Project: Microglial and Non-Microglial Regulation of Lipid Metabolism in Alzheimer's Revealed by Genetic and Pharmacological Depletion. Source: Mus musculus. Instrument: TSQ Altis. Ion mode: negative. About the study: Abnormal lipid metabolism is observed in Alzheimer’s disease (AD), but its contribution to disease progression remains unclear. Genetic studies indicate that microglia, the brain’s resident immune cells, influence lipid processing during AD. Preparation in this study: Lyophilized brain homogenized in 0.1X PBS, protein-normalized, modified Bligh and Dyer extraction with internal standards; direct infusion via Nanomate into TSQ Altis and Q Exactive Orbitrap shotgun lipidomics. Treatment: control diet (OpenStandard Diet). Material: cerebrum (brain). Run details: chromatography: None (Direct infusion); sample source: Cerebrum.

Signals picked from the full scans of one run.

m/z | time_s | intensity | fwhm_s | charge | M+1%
602.3 | 2 | 2.5e4 | 6 | - | -
868.8 | 2 | 2.2e4 | 10 | - | -
603.0 | 3 | 2.4e4 | 6 | - | -
802.4 | 3 | 2.3e4 | 8 | - | -
994.7 | 4 | 2.0e4 | 6 | - | -
628.2 | 4 | 1.7e4 | 6 | - | -
625.1 | 4 | 1.3e4 | 5 | - | -
729.3 | 5 | 4.3e4 | 6 | - | -
637.2 | 5 | 2.9e4 | 9 | - | -
661.8 | 5 | 1.6e4 | 5 | - | -
911.2 | 5 | 1.6e4 | 6 | - | -
985.3 | 6 | 1.4e4 | 3 | - | -
623.5 | 6 | 2.5e4 | 3 | - | -
783.8 | 6 | 1.8e4 | 5 | - | -
706.3 | 6 | 1.8e4 | 6 | - | -
614.2 | 7 | 3.4e4 | 4 | - | -
900.1 | 7 | 3.2e4 | 4 | 1 | 66
640.5 | 7 | 1.9e4 | 5 | - | -
672.4 | 7 | 1.8e4 | 6 | - | -
609.0 | 8 | 3.5e4 | 3 | - | -
632.4 | 8 | 2.2e4 | 6 | - | -
619.6 | 9 | 3.0e4 | 11 | - | -
757.9 | 9 | 2.7e4 | 6 | - | -
959.4 | 9 | 2.0e4 | 10 | - | -
939.5 | 9 | 1.9e4 | 7 | - | -
638.8 | 10 | 3.5e4 | 9 | - | -
683.5 | 10 | 3.5e4 | 7 | - | -
731.5 | 10 | 3.4e4 | 7 | - | -
911.8 | 10 | 2.4e4 | 2 | - | -
653.8 | 10 | 2.0e4 | 11 | - | -
973.4 | 10 | 1.7e4 | 4 | - | -
689.4 | 10 | 1.6e4 | 10 | - | -
991.4 | 10 | 1.0e4 | 5 | - | -
721.2 | 10 | 3.9e4 | 3 | - | -
862.8 | 10 | 3.9e4 | 8 | - | -
935.3 | 10 | 3.6e4 | 9 | - | -
624.8 | 10 | 3.3e4 | 8 | - | -
952.3 | 10 | 2.9e4 | 5 | - | -
898.2 | 10 | 2.8e4 | 7 | - | -
718.6 | 10 | 2.8e4 | 6 | - | -
